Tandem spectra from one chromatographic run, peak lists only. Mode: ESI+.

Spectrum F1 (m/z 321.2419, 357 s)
93.0685 / 4, 136.9294 / 3, 137.1308 / 6, 170.0674 / 3, 175.1479 / 3, 176.0938 / 3, 185.1494 / 5, 186.0110 / 3, 242.9478 / 3, 245.2245 / 3, 259.1515 / 2, 263.1254 / 3, 263.2250 / 4, 276.0428 / 3, 278.9428 / 3, 286.1603 / 3, 319.1668 / 7, 319.2287 / 6, 321.2400 / 100

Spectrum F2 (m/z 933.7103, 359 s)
225.0793 / 2, 243.0938 / 3, 261.1022 / 7, 319.1956 / 11, 337.2059 / 47, 338.2115 / 8, 343.2242 / 8, 355.2171 / 100, 356.2218 / 14, 357.2233 / 4, 373.2287 / 10, 635.4578 / 84, 636.4629 / 37, 637.4597 / 8

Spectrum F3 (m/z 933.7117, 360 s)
198.8168 / 2, 243.0922 / 4, 261.1010 / 6, 319.1952 / 7, 337.2045 / 39, 338.2072 / 6, 343.2247 / 11, 355.2169 / 78, 356.2220 / 17, 357.2230 / 3, 359.2081 / 2, 360.2190 / 3, 373.2254 / 10, 378.2339 / 3, 635.4598 / 100, 636.4579 / 36, 637.4705 / 13

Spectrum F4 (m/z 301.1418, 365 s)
84.9633 / 9, 104.1085 / 8, 128.1169 / 7, 153.0334 / 7, 182.1251 / 6, 194.9921 / 7, 240.0930 / 10, 242.2911 / 10, 246.9887 / 9, 258.2510 / 5, 265.9923 / 6, 268.9171 / 10, 276.7169 / 6, 280.9840 / 5, 281.9511 / 5, 282.2812 / 6, 283.2711 / 6, 290.1647 / 6, 299.2524 / 8, 301.1440 / 100

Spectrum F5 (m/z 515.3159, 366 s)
86.0986 / 5, 104.1071 / 69, 146.9824 / 18, 147.9863 / 2, 181.0251 / 3, 184.0709 / 4, 240.1027 / 3, 242.2810 / 3, 278.9365 / 4, 313.2748 / 19, 368.1728 / 2, 415.2291 / 4, 437.1872 / 2, 449.2027 / 3, 449.8932 / 3, 459.2498 / 100, 460.2539 / 20, 475.2172 / 3, 478.3352 / 7, 487.7802 / 3, 513.2945 / 5, 515.3159 / 86

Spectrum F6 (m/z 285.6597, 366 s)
109.1007 / 45, 113.0563 / 51, 120.1219 / 53, 124.9988 / 96, 136.9286 / 55, 149.0156 / 73, 151.1105 / 43, 154.9456 / 55, 156.0368 / 75, 184.0655 / 63, 192.9758 / 45, 198.9794 / 94, 228.9787 / 69, 237.1132 / 43, 244.0339 / 82, 245.1840 / 51, 266.2529 / 47, 267.8682 / 51, 268.1541 / 57, 276.8706 / 100, 277.1676 / 51, 284.1565 / 63

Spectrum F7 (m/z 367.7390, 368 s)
104.1088 / 31, 112.9926 / 35, 136.9325 / 18, 140.0644 / 30, 158.0367 / 23, 180.9584 / 15, 184.0751 / 100, 198.9656 / 28, 228.9794 / 25, 240.0999 / 36, 268.1494 / 20, 275.1572 / 60, 276.1971 / 16, 277.1562 / 95, 282.3310 / 16, 285.8884 / 22, 286.1631 / 31, 293.1685 / 20, 294.1821 / 16, 297.1697 / 38, 321.1419 / 17, 331.2207 / 18

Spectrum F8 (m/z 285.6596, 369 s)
86.0948 / 30, 104.1070 / 35, 112.9894 / 30, 136.9353 / 16, 149.0093 / 15, 156.0353 / 32, 162.9453 / 27, 167.0484 / 15, 172.9554 / 32, 184.0718 / 100, 185.0985 / 15, 198.9488 / 18, 210.9791 / 16, 234.1520 / 21, 240.0194 / 16, 246.9831 / 21, 258.8319 / 21, 266.1446 / 16, 268.3042 / 16, 275.1561 / 18, 276.8904 / 17, 277.1607 / 24

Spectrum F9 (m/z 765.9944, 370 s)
86.0982 / 8, 98.9845 / 5, 104.1073 / 35, 105.1098 / 6, 162.9532 / 6, 184.0736 / 8, 222.0280 / 5, 331.2178 / 4, 449.2013 / 6, 459.1895 / 6, 459.2529 / 51, 461.2509 / 5, 478.3329 / 6, 496.3469 / 11, 515.3191 / 6, 515.8151 / 19, 516.3179 / 5, 518.3242 / 100, 519.3267 / 20, 762.9844 / 26, 763.4790 / 32, 763.9987 / 18

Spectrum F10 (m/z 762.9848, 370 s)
86.0964 / 10, 104.1056 / 78, 184.0759 / 8, 210.9698 / 9, 299.1447 / 10, 300.1419 / 9, 313.2727 / 27, 314.2803 / 8, 356.9344 / 8, 459.2119 / 12, 459.2550 / 53, 460.2552 / 20, 478.3386 / 28, 479.3386 / 10, 485.7713 / 10, 496.3379 / 9, 515.3154 / 54, 515.8168 / 13, 518.3243 / 100, 519.3323 / 40, 523.6317 / 10, 762.9856 / 93

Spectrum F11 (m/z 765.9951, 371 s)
104.1072 / 93, 184.0743 / 23, 216.9784 / 12, 285.1078 / 10, 431.4258 / 15, 438.2108 / 11, 459.2496 / 76, 461.2523 / 17, 478.3371 / 17, 485.8231 / 13, 496.3352 / 27, 497.3484 / 15, 512.9474 / 13, 515.3143 / 21, 515.8135 / 18, 518.3195 / 100, 519.3290 / 40, 542.1315 / 12, 762.9894 / 47, 763.4886 / 42, 763.9836 / 26, 764.4915 / 15

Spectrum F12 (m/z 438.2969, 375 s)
84.0887 / 10, 98.0980 / 7, 119.0836 / 10, 136.0172 / 15, 194.9777 / 7, 198.0578 / 10, 232.1361 / 7, 242.2841 / 8, 260.9945 / 11, 266.2863 / 40, 267.2819 / 15, 274.8788 / 8, 284.2987 / 29, 285.2023 / 10, 368.1711 / 7, 370.2730 / 10, 420.2978 / 7, 421.3011 / 10, 427.2602 / 9, 436.2699 / 7, 436.7313 / 8, 438.3022 / 100

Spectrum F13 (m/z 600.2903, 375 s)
115.9597 / 6, 177.1103 / 5, 197.1053 / 6, 210.0810 / 6, 224.0973 / 11, 239.1165 / 16, 241.2453 / 6, 255.1116 / 5, 280.7265 / 5, 299.1325 / 6, 313.1566 / 100, 314.0420 / 9, 314.1531 / 25, 339.2963 / 8, 424.3723 / 6, 462.1202 / 6, 495.2254 / 7, 518.3229 / 8, 524.2523 / 6, 543.1621 / 6, 557.8004 / 6, 577.2407 / 5

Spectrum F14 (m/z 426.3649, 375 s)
85.0288 / 34, 89.0584 / 6, 90.9746 / 3, 95.0917 / 4, 104.1056 / 2, 122.1065 / 3, 137.1332 / 3, 149.0613 / 3, 149.1279 / 4, 164.1478 / 3, 168.0359 / 3, 192.8860 / 3, 220.9403 / 4, 222.9397 / 3, 251.2490 / 3, 263.0773 / 7, 302.7223 / 4, 332.2290 / 3, 389.2164 / 3, 404.2433 / 2, 411.2863 / 3, 424.3442 / 100

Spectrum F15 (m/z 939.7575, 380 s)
321.2113 / 9, 322.2161 / 2, 339.2229 / 44, 340.2242 / 8, 345.2407 / 13, 357.2336 / 46, 358.2366 / 8, 359.2382 / 3, 375.2422 / 25, 376.2424 / 5, 639.4907 / 100, 640.4944 / 42, 641.4959 / 9

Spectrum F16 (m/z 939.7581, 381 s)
321.2113 / 8, 322.2167 / 2, 339.2236 / 28, 340.2234 / 7, 345.2405 / 11, 357.2342 / 47, 358.2372 / 8, 375.2444 / 21, 376.2469 / 5, 639.4890 / 100, 640.4169 / 2, 640.4948 / 38, 641.4953 / 8, 642.4901 / 2

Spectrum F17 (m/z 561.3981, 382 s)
80.9514 / 2, 93.0712 / 2, 163.0726 / 2, 232.9142 / 2, 277.2256 / 2, 323.2625 / 2, 339.2219 / 3, 357.2261 / 2, 368.1905 / 2, 373.2385 / 2, 382.1765 / 2, 394.2098 / 2, 410.3215 / 4, 442.3719 / 2, 475.2263 / 2, 480.2680 / 2, 492.2509 / 2, 524.8574 / 2, 527.4221 / 2, 536.2029 / 2, 553.5175 / 2, 561.3996 / 100

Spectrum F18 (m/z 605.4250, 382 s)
135.1171 / 5, 154.1255 / 4, 181.1608 / 6, 191.1832 / 5, 247.2449 / 8, 260.1397 / 3, 265.2545 / 8, 283.2639 / 16, 284.2711 / 19, 285.2749 / 8, 299.7601 / 4, 302.1489 / 4, 303.2602 / 5, 315.1543 / 4, 368.1492 / 4, 399.1030 / 4, 473.3280 / 3, 518.3502 / 4, 530.5095 / 3, 601.4680 / 4, 603.3271 / 4, 605.4276 / 100

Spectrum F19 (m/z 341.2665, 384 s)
85.1027 / 5, 101.0567 / 8, 107.0862 / 5, 124.0431 / 4, 161.0686 / 5, 163.0718 / 8, 174.0273 / 7, 192.0415 / 5, 202.0181 / 4, 209.2257 / 7, 237.2359 / 7, 257.9278 / 5, 267.1338 / 7, 281.1132 / 5, 284.2586 / 7, 288.7668 / 5, 289.1291 / 5, 303.1777 / 4, 331.2032 / 7, 339.1718 / 5, 339.2348 / 12, 341.2666 / 100

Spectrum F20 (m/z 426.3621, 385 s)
85.0288 / 28, 121.0387 / 2, 121.1027 / 2, 144.0982 / 3, 157.0522 / 3, 161.0528 / 2, 166.1279 / 2, 213.1136 / 2, 239.1455 / 4, 255.1583 / 3, 282.9652 / 2, 284.0403 / 2, 284.2934 / 3, 319.1767 / 2, 339.2246 / 2, 357.2314 / 4, 367.2823 / 3, 392.2340 / 2, 392.3901 / 2, 396.9335 / 2, 424.3437 / 23, 426.3609 / 100

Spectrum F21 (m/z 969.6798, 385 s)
104.1085 / 11, 198.9677 / 5, 321.7065 / 7, 355.0182 / 6, 363.2482 / 5, 372.6602 / 6, 373.2028 / 6, 391.8414 / 6, 404.1204 / 9, 439.3090 / 6, 462.6990 / 8, 518.2934 / 5, 518.3271 / 11, 529.2490 / 5, 604.8810 / 6, 724.2117 / 10, 895.9760 / 11, 910.9877 / 6, 924.0601 / 5, 934.5300 / 6, 967.4724 / 5, 969.6782 / 100

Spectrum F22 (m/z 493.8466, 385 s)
86.0959 / 4, 104.1068 / 29, 105.1114 / 3, 125.0008 / 6, 184.0738 / 100, 185.0773 / 2, 258.1102 / 5, 313.2769 / 4, 478.3327 / 7

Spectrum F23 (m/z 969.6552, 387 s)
82.9419 / 57, 206.0772 / 53, 226.8673 / 51, 332.8754 / 43, 387.1356 / 66, 389.2134 / 49, 392.0507 / 47, 414.9161 / 49, 456.3328 / 43, 522.3464 / 47, 525.6619 / 64, 539.2198 / 45, 574.2603 / 47, 593.3497 / 49, 636.8066 / 55, 644.3198 / 66, 678.3304 / 83, 797.0320 / 45, 825.3934 / 100, 855.0934 / 53, 935.9863 / 53, 945.1461 / 45

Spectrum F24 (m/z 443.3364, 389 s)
119.0482 / 7, 127.1076 / 11, 136.9944 / 7, 149.0574 / 7, 165.0530 / 12, 182.0827 / 29, 217.9827 / 8, 234.1596 / 7, 253.1519 / 6, 277.1500 / 6, 283.1788 / 8, 309.1879 / 9, 319.1902 / 7, 326.2700 / 8, 331.0540 / 7, 382.3267 / 6, 420.7578 / 7, 424.7277 / 6, 427.2888 / 15, 441.3203 / 6, 441.3525 / 7, 443.3320 / 100

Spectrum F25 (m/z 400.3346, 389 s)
82.0362 / 5, 85.0285 / 100, 85.1043 / 8, 123.1188 / 10, 144.0744 / 6, 144.0976 / 6, 146.0258 / 5, 168.0348 / 7, 178.1685 / 5, 187.1558 / 7, 198.9664 / 5, 209.0882 / 5, 212.0661 / 6, 237.2260 / 5, 272.1631 / 6, 332.9034 / 8, 341.2499 / 6, 341.2812 / 11, 350.1360 / 5, 367.2537 / 5, 392.2721 / 5, 398.3655 / 7

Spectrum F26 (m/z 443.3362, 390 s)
90.9642 / 8, 95.0878 / 9, 120.0832 / 10, 130.0477 / 8, 163.0809 / 12, 165.0526 / 7, 165.0882 / 9, 177.1136 / 12, 179.0927 / 11, 182.0743 / 32, 189.8656 / 9, 209.1197 / 9, 283.9954 / 12, 289.9218 / 7, 314.2169 / 8, 347.2720 / 8, 354.6571 / 8, 355.6754 / 9, 401.3352 / 10, 427.7543 / 9, 440.2682 / 7, 443.3365 / 100

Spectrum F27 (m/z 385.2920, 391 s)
85.0276 / 10, 130.0863 / 8, 154.9391 / 7, 163.1529 / 8, 173.1310 / 11, 173.9676 / 8, 184.0670 / 7, 220.9892 / 9, 225.2248 / 7, 235.1498 / 12, 256.9222 / 10, 262.9146 / 10, 263.0984 / 7, 286.0121 / 9, 286.1562 / 7, 310.2024 / 7, 325.3232 / 7, 346.8885 / 12, 367.2170 / 15, 373.2282 / 7, 383.2653 / 9, 385.2935 / 100

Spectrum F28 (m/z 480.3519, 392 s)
98.9832 / 6, 104.1069 / 27, 115.9597 / 8, 125.0008 / 7, 181.0298 / 6, 184.0735 / 23, 185.0794 / 9, 198.0603 / 7, 216.0586 / 5, 217.0596 / 5, 223.0674 / 9, 224.1058 / 5, 235.0104 / 5, 295.1493 / 5, 299.1289 / 6, 311.2682 / 6, 340.2968 / 5, 341.2669 / 7, 341.3011 / 26, 389.0830 / 6, 465.3812 / 9, 480.3463 / 100

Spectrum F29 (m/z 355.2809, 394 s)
104.0835 / 9, 117.0780 / 10, 132.0919 / 11, 136.9187 / 7, 155.1038 / 7, 190.0606 / 8, 194.0615 / 7, 201.0139 / 11, 213.0539 / 7, 213.1192 / 7, 229.0318 / 7, 231.9264 / 7, 262.9522 / 9, 270.0386 / 7, 312.0129 / 6, 321.2332 / 7, 331.2137 / 7, 331.3145 / 20, 337.2858 / 7, 338.3471 / 9, 353.2404 / 8, 355.2824 / 100

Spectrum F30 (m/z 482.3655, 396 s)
80.0447 / 3, 80.9472 / 5, 83.0844 / 3, 104.1068 / 54, 125.0012 / 13, 162.1153 / 12, 184.0754 / 18, 241.0916 / 4, 283.1782 / 9, 288.9360 / 4, 311.2548 / 5, 312.2621 / 4, 341.3078 / 11, 343.3155 / 5, 372.7989 / 4, 373.6822 / 4, 462.3173 / 6, 465.3865 / 7, 466.3873 / 4, 480.2453 / 4, 480.3453 / 42, 482.3648 / 100

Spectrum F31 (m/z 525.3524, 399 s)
82.9456 / 7, 98.0911 / 10, 113.1353 / 7, 117.0903 / 6, 184.0745 / 28, 185.0802 / 6, 194.9500 / 6, 233.1809 / 7, 234.1760 / 8, 248.9169 / 7, 291.2193 / 8, 339.3091 / 9, 341.3075 / 22, 342.3142 / 11, 343.3041 / 7, 374.3015 / 8, 388.1801 / 7, 428.1399 / 6, 501.7596 / 8, 510.3443 / 6, 523.3566 / 9, 525.3519 / 100

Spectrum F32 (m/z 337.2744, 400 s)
84.0890 / 7, 93.0708 / 7, 100.0714 / 5, 107.0858 / 4, 110.1033 / 9, 111.1182 / 6, 115.0962 / 7, 121.0985 / 12, 132.9659 / 5, 144.0920 / 4, 147.1139 / 5, 149.1323 / 4, 167.1350 / 7, 177.1644 / 6, 190.0413 / 5, 198.0584 / 4, 227.7906 / 5, 282.2756 / 8, 305.2177 / 7, 319.2993 / 10, 330.6519 / 5, 337.2758 / 100

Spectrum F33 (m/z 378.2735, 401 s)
95.0844 / 8, 133.0842 / 10, 162.9174 / 12, 177.1068 / 11, 184.0762 / 13, 193.0877 / 13, 195.1330 / 7, 196.9928 / 10, 227.1764 / 8, 255.1106 / 8, 259.1101 / 8, 259.2426 / 11, 262.9238 / 10, 285.0172 / 9, 293.0185 / 9, 302.1073 / 10, 338.2129 / 9, 368.6967 / 8, 369.1784 / 8, 371.8968 / 8, 376.3241 / 12, 378.2720 / 100

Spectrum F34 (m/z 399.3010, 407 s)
85.0278 / 100, 85.0997 / 16, 115.0899 / 23, 139.0795 / 21, 156.9989 / 26, 175.0163 / 34, 231.0797 / 44, 239.1985 / 17, 249.0860 / 23, 284.2663 / 16, 287.1360 / 20, 288.1342 / 21, 289.1486 / 22, 305.1461 / 24, 337.8980 / 23, 341.2663 / 31, 349.1766 / 23, 363.2143 / 17, 376.9942 / 27, 377.9962 / 22, 380.2815 / 16, 397.3322 / 28

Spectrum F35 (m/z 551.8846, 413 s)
80.9497 / 53, 98.9888 / 66, 118.0951 / 64, 133.0608 / 42, 155.0117 / 43, 165.1211 / 40, 184.0778 / 57, 186.1260 / 94, 211.1463 / 43, 215.1437 / 100, 233.1724 / 55, 273.7000 / 51, 294.0073 / 55, 313.2784 / 45, 369.3361 / 87, 394.2884 / 43, 431.1112 / 49, 508.1534 / 43, 516.3171 / 45, 535.3774 / 55, 549.3675 / 70, 550.3688 / 43

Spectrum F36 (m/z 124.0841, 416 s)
84.0429 / 4, 116.9687 / 3, 124.0876 / 100

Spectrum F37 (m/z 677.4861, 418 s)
142.9408 / 3, 149.0131 / 4, 158.9912 / 3, 184.0749 / 11, 225.0598 / 4, 331.1928 / 4, 332.2193 / 5, 340.1083 / 4, 350.2505 / 4, 365.1473 / 6, 420.2437 / 4, 474.9669 / 4, 495.0159 / 7, 518.3217 / 5, 519.2665 / 4, 537.2300 / 4, 538.5297 / 5, 584.1931 / 4, 600.9998 / 5, 616.5013 / 4, 675.5645 / 5, 677.4832 / 100

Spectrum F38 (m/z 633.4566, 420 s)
146.9793 / 2, 153.0513 / 3, 169.0256 / 3, 170.0111 / 2, 173.0922 / 2, 180.0141 / 2, 188.1328 / 2, 226.9886 / 4, 269.0042 / 3, 286.9811 / 2, 341.3048 / 2, 353.2410 / 2, 373.2164 / 2, 533.2719 / 2, 545.6379 / 2, 546.3218 / 3, 573.2125 / 3, 581.4268 / 2, 600.4924 / 2, 630.3863 / 3, 630.5165 / 3, 633.4603 / 100

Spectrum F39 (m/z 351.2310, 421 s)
79.0100 / 5, 112.0266 / 6, 119.0847 / 5, 129.1406 / 6, 147.1159 / 5, 184.0738 / 4, 223.0660 / 5, 237.0757 / 4, 251.0831 / 6, 268.1471 / 5, 290.1718 / 4, 296.1943 / 4, 299.1347 / 4, 304.2420 / 4, 313.2047 / 5, 330.1128 / 6, 331.2190 / 4, 331.8155 / 6, 332.0034 / 5, 332.2129 / 7, 335.2072 / 4, 351.2308 / 100

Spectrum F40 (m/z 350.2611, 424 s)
75.0424 / 21, 91.0510 / 13, 95.0893 / 40, 105.0698 / 24, 123.0836 / 14, 128.1518 / 15, 192.0831 / 14, 207.1165 / 12, 216.9782 / 12, 221.2272 / 12, 223.0485 / 30, 231.1427 / 17, 239.2375 / 25, 240.1557 / 17, 309.1331 / 14, 313.1993 / 30, 313.2741 / 34, 314.2795 / 17, 327.9462 / 14, 331.1817 / 14, 331.2159 / 51, 350.2625 / 100

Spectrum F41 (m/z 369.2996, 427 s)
83.0898 / 7, 121.1043 / 13, 132.0115 / 6, 157.0796 / 5, 175.1560 / 7, 193.1925 / 6, 211.1355 / 6, 239.0092 / 5, 244.0249 / 5, 246.9760 / 5, 259.2570 / 4, 292.3000 / 4, 308.2474 / 5, 316.1583 / 4, 324.3338 / 4, 347.9031 / 4, 367.1752 / 8, 367.2168 / 4, 369.3011 / 100

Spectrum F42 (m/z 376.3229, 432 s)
80.9473 / 7, 80.9760 / 8, 85.1027 / 8, 95.0888 / 7, 121.0639 / 42, 122.0690 / 14, 138.0930 / 7, 163.1499 / 7, 187.0943 / 9, 195.1227 / 11, 205.0950 / 7, 235.0961 / 7, 239.0702 / 9, 248.2410 / 8, 265.2556 / 8, 284.2625 / 7, 315.2217 / 8, 319.1939 / 10, 337.2026 / 9, 338.3831 / 15, 339.2908 / 8, 376.3261 / 100

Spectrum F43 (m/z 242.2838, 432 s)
99.1167 / 7, 127.0639 / 10, 173.1239 / 8, 202.2093 / 8, 242.2869 / 100

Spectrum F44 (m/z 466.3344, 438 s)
89.0626 / 6, 91.0639 / 5, 155.0098 / 14, 159.0939 / 11, 198.0439 / 6, 199.1757 / 8, 229.0519 / 5, 294.3171 / 22, 295.3291 / 8, 312.3186 / 6, 313.2759 / 9, 313.3334 / 8, 337.0472 / 6, 341.3244 / 6, 363.1587 / 5, 392.2829 / 6, 421.3599 / 9, 424.2967 / 6, 428.8572 / 7, 448.3163 / 5, 453.8199 / 7, 466.3310 / 100

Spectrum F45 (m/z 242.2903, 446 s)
85.1003 / 18, 90.9755 / 8, 109.1030 / 9, 153.0374 / 5, 218.9862 / 6, 242.2881 / 100

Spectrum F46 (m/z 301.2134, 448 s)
86.1032 / 10, 88.0844 / 5, 97.1032 / 7, 101.1194 / 7, 110.0986 / 11, 146.1268 / 4, 150.1381 / 13, 180.9126 / 4, 199.0633 / 8, 240.2430 / 11, 244.0795 / 5, 257.2411 / 8, 258.2183 / 5, 258.2503 / 18, 263.2397 / 6, 276.2578 / 14, 277.2696 / 9, 283.1818 / 4, 284.0704 / 4, 299.1595 / 5, 299.2842 / 5, 301.2104 / 100

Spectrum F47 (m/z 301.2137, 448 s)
83.0791 / 3, 85.0989 / 6, 86.1047 / 2, 95.0882 / 3, 96.0883 / 2, 98.1036 / 4, 100.0853 / 3, 122.0313 / 4, 123.1201 / 4, 133.1029 / 3, 172.0960 / 3, 187.1546 / 4, 237.1483 / 3, 240.2363 / 8, 257.2512 / 7, 258.2507 / 17, 259.2534 / 6, 276.2567 / 5, 283.2864 / 3, 298.2806 / 3, 299.3450 / 3, 301.2134 / 100

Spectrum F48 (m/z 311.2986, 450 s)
81.0700 / 4, 99.0810 / 4, 110.1069 / 4, 111.0799 / 4, 122.1084 / 4, 123.1175 / 5, 125.0976 / 5, 125.1347 / 6, 129.0901 / 4, 141.1317 / 4, 150.1360 / 3, 167.1478 / 3, 182.0621 / 4, 195.0756 / 5, 247.2136 / 3, 247.2460 / 10, 265.2598 / 8, 270.2819 / 100, 271.2824 / 26, 296.1522 / 4, 309.7401 / 5, 311.2953 / 20

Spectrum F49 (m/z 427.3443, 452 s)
97.0664 / 4, 97.1026 / 7, 120.0837 / 7, 166.0866 / 20, 167.1030 / 5, 176.9923 / 5, 219.1363 / 5, 305.0461 / 6, 336.3208 / 6, 351.1319 / 5, 367.2899 / 5, 398.2628 / 5, 424.4787 / 5, 425.1915 / 5, 425.2658 / 6, 427.3408 / 100

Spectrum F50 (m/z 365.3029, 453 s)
90.9781 / 4, 98.0576 / 4, 120.9880 / 5, 158.9615 / 3, 168.0379 / 5, 183.0868 / 5, 189.0407 / 4, 223.2033 / 4, 226.9478 / 4, 260.1025 / 5, 261.1446 / 3, 263.1199 / 3, 264.2605 / 3, 309.1275 / 3, 320.2061 / 4, 347.2796 / 5, 348.2863 / 4, 349.9666 / 3, 363.2342 / 6, 363.2932 / 17, 365.3064 / 100

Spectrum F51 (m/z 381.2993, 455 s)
133.1066 / 6, 141.0241 / 5, 143.0101 / 6, 183.0266 / 5, 185.0148 / 15, 191.0038 / 5, 193.0316 / 5, 195.1310 / 5, 203.0202 / 6, 212.2026 / 5, 217.0284 / 8, 309.0555 / 7, 325.6895 / 6, 338.3506 / 9, 339.1796 / 6, 341.1867 / 17, 357.2376 / 5, 358.2019 / 14, 359.1852 / 10, 379.1884 / 5, 379.2849 / 10, 381.3000 / 100

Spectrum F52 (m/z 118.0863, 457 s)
112.9537 / 3, 118.0859 / 100

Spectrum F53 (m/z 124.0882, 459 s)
83.0600 / 4, 124.0864 / 100

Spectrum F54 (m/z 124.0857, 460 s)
96.0741 / 5, 107.0644 / 2, 124.0876 / 100

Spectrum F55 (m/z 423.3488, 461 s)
80.9452 / 6, 85.0301 / 8, 97.1004 / 10, 140.0692 / 7, 175.9985 / 7, 195.0846 / 7, 205.1337 / 8, 233.0787 / 7, 308.9649 / 6, 336.1752 / 12, 377.3342 / 6, 385.1773 / 6, 408.3884 / 7, 418.3043 / 5, 418.7758 / 8, 423.3491 / 100

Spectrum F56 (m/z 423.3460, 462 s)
85.0273 / 6, 106.9633 / 7, 123.0435 / 9, 152.9963 / 7, 155.0124 / 15, 183.2088 / 6, 184.1316 / 10, 209.9740 / 7, 226.9522 / 7, 233.1881 / 6, 264.2666 / 5, 267.2622 / 6, 342.2026 / 6, 357.1439 / 5, 362.7882 / 5, 376.9324 / 7, 407.3579 / 6, 421.2183 / 11, 423.3496 / 100

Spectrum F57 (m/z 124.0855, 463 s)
115.9621 / 2, 116.9696 / 2, 124.0861 / 100

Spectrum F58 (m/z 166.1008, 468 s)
83.0588 / 5, 84.0455 / 10, 115.9657 / 8, 120.0849 / 9, 124.0871 / 65, 125.0654 / 8, 126.0730 / 8, 148.0793 / 8, 150.0639 / 10, 166.0983 / 100

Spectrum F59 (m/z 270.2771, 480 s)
83.0849 / 4, 115.9623 / 3, 143.0869 / 3, 172.0711 / 5, 203.0478 / 4, 240.1571 / 3, 252.2651 / 5, 254.2426 / 3, 270.2764 / 100

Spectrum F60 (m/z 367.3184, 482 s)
97.0645 / 2, 118.9706 / 1, 122.0302 / 3, 147.1203 / 2, 184.8904 / 1, 192.0750 / 2, 196.9912 / 1, 231.0441 / 2, 247.2433 / 3, 251.0967 / 2, 301.1852 / 1, 307.0687 / 2, 309.1988 / 1, 335.2414 / 1, 365.1053 / 4, 365.1345 / 11, 365.2018 / 1, 365.2574 / 1, 365.7825 / 2, 367.3157 / 100

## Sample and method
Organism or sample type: Homo sapiens
MS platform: impact
Study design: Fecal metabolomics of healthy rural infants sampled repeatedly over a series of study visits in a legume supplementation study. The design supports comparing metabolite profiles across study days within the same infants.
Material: feces
Time: day 0
Method: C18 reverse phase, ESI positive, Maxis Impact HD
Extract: ethanol-water (9:1)
Clinical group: healthy
Data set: Malawi Legume Study
Keywords: Stool, metabolomics
Repository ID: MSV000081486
